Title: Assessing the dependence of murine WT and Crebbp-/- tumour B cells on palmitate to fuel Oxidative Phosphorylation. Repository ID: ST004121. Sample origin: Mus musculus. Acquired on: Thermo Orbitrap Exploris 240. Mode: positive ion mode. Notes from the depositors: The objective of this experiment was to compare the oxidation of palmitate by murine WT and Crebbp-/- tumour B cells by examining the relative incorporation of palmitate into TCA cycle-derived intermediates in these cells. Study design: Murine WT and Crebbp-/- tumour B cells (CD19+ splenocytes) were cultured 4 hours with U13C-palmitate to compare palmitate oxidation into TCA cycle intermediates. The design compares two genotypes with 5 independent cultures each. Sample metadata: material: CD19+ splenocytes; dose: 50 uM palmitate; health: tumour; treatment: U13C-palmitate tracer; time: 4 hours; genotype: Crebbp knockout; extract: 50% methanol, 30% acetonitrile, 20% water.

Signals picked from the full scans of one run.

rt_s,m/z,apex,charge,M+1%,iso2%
507,341.027,7.3e4,-,-,-
507,109.076,6.4e4,-,-,-
507,76.076,5.8e4,-,-,-
508,88.039,6.9e5,-,-,-
508,89.043,2.5e5,-,-,-
508,212.022,8.1e4,-,-,-
508,108.081,8.0e4,-,-,-
508,157.080,6.8e4,-,-,-
508,465.984,6.1e4,-,-,-
509,284.033,3.6e5,-,-,-
509,86.097,1.6e5,-,-,-
509,118.041,1.1e5,-,-,-
509,345.133,8.8e4,-,-,-
509,91.050,8.2e4,-,-,-
509,289.052,7.3e4,-,-,-
509,306.076,7.2e4,-,-,-
509,132.066,6.3e4,-,-,-
509,401.195,6.3e4,-,-,-
510,340.028,6.4e5,-,-,-
510,551.116,9.8e4,-,-,-
510,96.064,7.9e4,-,-,-
510,479.246,7.7e4,-,-,-
510,158.081,7.4e4,-,-,-
510,241.180,6.4e4,-,-,-
510,362.078,6.4e4,-,-,-
510,286.238,5.9e4,-,-,-
510,142.086,5.6e4,-,-,-
510,428.179,5.5e4,-,-,-
510,169.097,5.3e4,-,-,-
510,184.069,6.4e5,-,-,-
510,212.090,5.4e5,-,-,-
510,456.201,1.1e5,-,-,-
510,133.061,1.0e5,-,-,-
510,98.071,9.9e4,-,-,-
510,305.029,9.8e4,-,-,-
510,313.108,8.3e4,-,-,-
510,291.059,6.1e4,-,-,-
511,358.122,6.2e5,1,11,-
511,245.113,4.3e5,1,17,27
511,637.136,3.3e5,1,23,-
511,178.009,1.7e5,-,-,-
511,310.087,1.3e5,-,-,-
511,183.102,7.8e4,-,-,-
511,612.182,7.1e4,-,-,-
511,374.096,6.5e4,-,-,-
511,102.091,6.1e4,-,-,-
511,406.223,5.3e4,-,-,-
512,336.140,5.5e5,1,15,-
512,569.210,1.3e5,-,-,-
512,103.087,7.0e4,-,-,-
512,541.161,7.0e4,-,-,-
512,547.228,6.9e4,-,-,-
513,315.159,7.4e5,-,-,-
513,426.048,1.0e5,-,-,-
514,382.201,2.7e5,-,-,-
514,370.053,9.0e4,-,-,-
514,212.139,7.0e4,-,-,-
515,495.121,7.3e4,-,-,-
515,238.092,5.7e4,-,-,-
516,866.685,1.5e5,-,-,-
516,866.761,1.3e5,-,-,-
516,656.253,9.4e4,-,-,-
516,804.779,9.0e4,-,-,-
516,197.041,6.0e4,-,-,-
516,389.097,5.6e4,-,-,-
517,156.077,9.0e5,-,-,-
517,228.037,9.0e4,-,-,-
518,445.165,1.0e6,1,17,11
518,161.107,6.1e5,-,-,-
518,123.040,2.6e5,-,-,-
518,888.788,1.9e5,3,166,-
518,355.012,1.0e5,-,-,-
518,600.284,9.1e4,-,-,-
518,866.531,9.0e4,-,-,-
518,263.146,8.7e4,-,-,-
518,106.086,6.6e4,-,-,-
518,216.066,5.9e4,-,-,-
518,357.008,5.8e4,-,-,-
519,236.073,1.9e5,1,20,-
519,339.621,7.5e4,-,-,-
519,419.316,5.5e4,-,-,-
520,250.051,7.6e5,1,10,8
520,489.115,5.4e5,1,16,7
520,205.082,2.9e5,1,19,-
520,207.089,1.2e5,-,-,-
520,461.139,1.0e5,-,-,-
520,667.344,9.2e4,-,-,-
521,406.189,3.5e5,-,-,-
521,511.733,1.3e5,-,-,-
521,866.917,9.3e4,-,-,-
521,511.097,7.6e4,-,-,-
521,502.728,7.6e4,-,-,-
522,397.184,2.0e5,2,33,-
522,560.079,1.7e5,1,23,-
522,275.091,1.1e5,-,-,-
522,442.185,9.1e4,-,-,-
522,244.118,6.1e4,-,-,-
523,235.080,3.1e5,-,-,-
523,298.097,1.5e5,-,-,-
523,667.093,1.5e5,2,40,-
523,889.790,1.1e5,-,-,-
523,343.165,9.7e4,-,-,-
523,582.273,9.1e4,-,-,-
523,804.850,6.0e4,-,-,-
524,231.098,4.7e5,1,15,10
524,610.233,2.2e5,1,27,-
524,231.134,1.0e5,-,-,-
524,193.095,1.0e5,-,-,-
524,92.071,8.6e4,-,-,-
524,406.202,7.7e4,-,-,-
524,194.102,7.6e4,-,-,-
524,431.073,1.8e5,1,21,-
524,250.093,1.7e5,-,-,-
524,315.301,8.1e4,-,-,-
525,325.043,7.2e5,1,22,16
525,347.025,2.0e5,1,28,-
525,666.842,1.1e5,-,-,-
525,406.691,1.1e5,-,-,-
525,558.113,1.1e5,-,-,-
525,369.007,7.9e4,-,-,-
525,238.107,7.2e4,-,-,-
525,122.081,6.8e4,-,-,-
526,804.708,6.8e4,-,-,-
526,290.035,5.6e4,-,-,-
526,536.131,5.5e4,-,-,-
527,191.066,1.6e5,-,-,-
527,122.006,6.8e4,-,-,-
527,255.065,6.2e4,-,-,-
528,296.064,4.4e5,1,11,-
528,405.200,3.5e5,-,-,-
528,315.059,1.5e5,-,-,-
528,286.201,6.5e4,-,-,-
528,283.227,6.5e4,-,-,-
528,260.053,6.4e4,-,-,-
528,261.160,6.4e4,-,-,-
528,289.140,5.4e4,-,-,-
528,315.123,5.3e4,-,-,-
529,261.121,1.2e5,-,-,-
529,652.053,7.6e4,1,54,-
529,274.057,7.2e4,-,-,-
529,337.041,6.9e4,-,-,-
529,421.174,5.9e4,-,-,-
530,608.089,7.9e5,1,34,-
530,610.096,6.9e5,1,30,19
530,630.071,2.6e5,1,30,-
530,625.116,2.3e5,1,32,-
530,632.078,2.2e5,1,34,16
530,291.069,8.1e4,-,-,-
530,276.119,6.6e4,-,-,-
530,804.780,6.4e4,-,-,-
530,654.060,5.9e4,-,-,-
530,128.954,5.6e4,-,-,-
530,212.110,5.5e4,-,-,-
531,241.031,4.6e5,-,-,-
531,212.044,2.1e5,-,-,-
531,627.122,1.8e5,1,30,18
531,97.991,1.7e5,-,-,-
531,263.013,6.5e4,-,-,-
532,161.107,6.5e5,-,-,-
533,212.088,4.6e5,-,-,-
533,128.082,1.1e5,-,-,-
533,176.092,8.9e4,-,-,-
533,206.102,7.6e4,-,-,-
533,301.147,6.9e4,-,-,-
533,184.081,5.9e4,-,-,-
534,159.088,3.3e5,-,-,-
534,187.108,1.1e5,-,-,-
534,370.175,6.1e4,-,-,-
534,383.205,5.5e4,-,-,-
535,136.062,2.5e5,-,-,-
535,241.049,1.5e5,-,-,-
535,866.607,1.0e5,-,-,-
535,236.114,8.7e4,-,-,-
535,212.138,7.5e4,-,-,-
535,211.169,6.6e4,-,-,-
535,245.150,6.5e4,-,-,-
535,180.102,5.7e4,-,-,-
535,336.181,5.6e4,-,-,-
535,242.158,5.3e4,-,-,-
536,486.281,1.2e5,-,-,-
536,193.133,1.1e5,-,-,-
536,264.048,6.6e4,-,-,-
537,855.066,4.1e5,1,25,-
537,491.033,2.9e5,1,21,-
537,472.001,2.7e5,1,15,-
537,506.014,2.5e5,-,-,-
537,471.988,1.4e5,-,-,-
537,661.108,1.3e5,-,-,-
537,877.050,1.2e5,-,-,-
537,468.017,1.1e5,-,-,-
537,527.996,1.0e5,-,-,-
537,507.010,8.7e4,-,-,-
537,279.159,5.9e4,-,-,-
538,465.993,7.3e4,-,-,-
538,465.984,7.2e4,-,-,-
538,371.036,6.7e4,-,-,-
538,188.092,6.3e4,-,-,-
539,194.085,1.1e6,-,-,-
539,591.038,3.2e5,-,-,-
539,357.123,2.8e5,-,-,-
